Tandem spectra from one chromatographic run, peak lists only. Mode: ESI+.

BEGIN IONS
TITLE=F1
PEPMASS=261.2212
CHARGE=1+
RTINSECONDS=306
203.179 100
243.210 82
261.225 55
109.101 53
133.101 53
93.070 51
147.117 47
107.086 44
95.086 44
121.101 42
187.148 38
119.086 35
135.117 35
161.132 32
END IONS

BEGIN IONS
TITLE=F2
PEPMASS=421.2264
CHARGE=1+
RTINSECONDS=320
341.266 100
421.232 40
342.269 25
146.982 16
321.143 13
221.055 6
END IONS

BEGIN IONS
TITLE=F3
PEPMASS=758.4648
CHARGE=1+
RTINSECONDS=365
633.454 100
634.458 41
677.480 10
678.483 10
635.461 6
89.060 4
END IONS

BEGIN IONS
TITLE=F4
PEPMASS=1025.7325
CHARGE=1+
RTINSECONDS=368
1025.732 100
89.061 1
173.156 1
174.159 1
117.092 1
END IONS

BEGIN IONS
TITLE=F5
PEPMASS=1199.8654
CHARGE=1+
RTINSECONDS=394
1199.857 100
173.154 4
174.158 3
117.092 2
793.208 2
618.158 2
611.070 1
721.009 1
789.930 1
115.113 1
224.739 1
107.936 1
END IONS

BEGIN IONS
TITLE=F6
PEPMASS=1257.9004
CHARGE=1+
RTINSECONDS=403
1257.903 100
174.158 3
115.113 2
558.376 2
117.092 2
173.154 2
96.008 2
111.124 2
536.436 2
212.830 2
436.420 2
END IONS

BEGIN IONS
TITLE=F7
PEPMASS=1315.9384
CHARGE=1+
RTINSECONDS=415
1315.944 100
173.155 5
186.061 4
469.001 4
END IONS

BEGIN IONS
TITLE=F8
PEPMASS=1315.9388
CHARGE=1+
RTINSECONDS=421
1315.940 100
366.823 4
113.141 3
161.076 3
END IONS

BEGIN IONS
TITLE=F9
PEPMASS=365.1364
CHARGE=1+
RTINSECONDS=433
365.136 100
89.061 4
151.098 3
110.072 3
184.892 2
132.097 2
END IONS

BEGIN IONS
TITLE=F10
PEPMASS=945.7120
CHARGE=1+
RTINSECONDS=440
877.724 100
878.728 77
879.728 16
81.071 9
95.087 9
595.476 7
109.102 6
623.510 4
123.118 3
97.103 3
83.086 3
END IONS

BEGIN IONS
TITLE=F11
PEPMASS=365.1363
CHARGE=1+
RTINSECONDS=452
365.136 100
89.061 10
151.098 4
303.234 4
110.072 3
276.167 3
112.088 3
79.055 3
137.890 3
252.983 2
247.128 2
END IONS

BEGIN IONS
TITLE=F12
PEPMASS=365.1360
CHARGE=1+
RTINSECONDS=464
365.137 100
90.978 6
126.054 6
184.892 6
307.276 6
203.055 3
243.101 3
80.949 3
262.217 3
89.061 2
161.021 2
162.999 2
86.924 1
177.970 1
END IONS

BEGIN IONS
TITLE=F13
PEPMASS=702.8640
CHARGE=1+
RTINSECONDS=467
226.951 100
90.977 53
158.964 52
80.948 20
89.060 16
362.926 15
296.870 11
133.087 9
685.439 9
216.925 9
226.931 6
294.942 5
184.075 5
306.899 4
END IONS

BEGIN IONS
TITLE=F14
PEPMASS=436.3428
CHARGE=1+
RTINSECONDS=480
149.023 100
167.036 11
150.028 11
248.903 9
414.784 6
149.931 6
95.062 4
END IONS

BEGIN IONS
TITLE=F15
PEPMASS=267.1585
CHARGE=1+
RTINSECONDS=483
244.886 100
267.157 84
216.891 67
234.902 39
220.906 37
209.120 20
99.045 18
249.152 15
245.890 13
123.082 13
109.066 13
149.097 10
95.087 7
220.887 7
END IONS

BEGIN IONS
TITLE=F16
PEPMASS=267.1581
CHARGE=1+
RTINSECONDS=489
267.157 100
244.886 96
216.891 61
234.902 36
209.118 22
99.045 19
249.151 18
220.909 16
245.891 14
149.098 14
95.086 11
107.087 11
231.140 11
109.066 8
END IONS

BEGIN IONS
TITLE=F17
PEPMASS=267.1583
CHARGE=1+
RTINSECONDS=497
267.156 100
244.886 92
216.891 51
234.905 29
99.045 21
209.120 16
249.151 14
245.889 13
95.087 13
121.102 8
167.108 7
191.108 7
220.908 7
97.066 6
END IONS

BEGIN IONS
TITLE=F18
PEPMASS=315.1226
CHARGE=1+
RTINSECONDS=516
149.062 100
105.034 19
150.065 11
102.092 4
END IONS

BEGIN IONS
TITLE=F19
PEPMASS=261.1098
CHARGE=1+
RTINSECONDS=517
261.112 100
237.908 36
84.961 8
149.024 5
205.057 4
243.956 4
111.900 3
END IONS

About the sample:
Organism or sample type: Homo sapiens
Instrument: Q Exactive
Preparation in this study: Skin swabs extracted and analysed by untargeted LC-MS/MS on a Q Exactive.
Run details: material: skin swab
Data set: MS Person Group 2
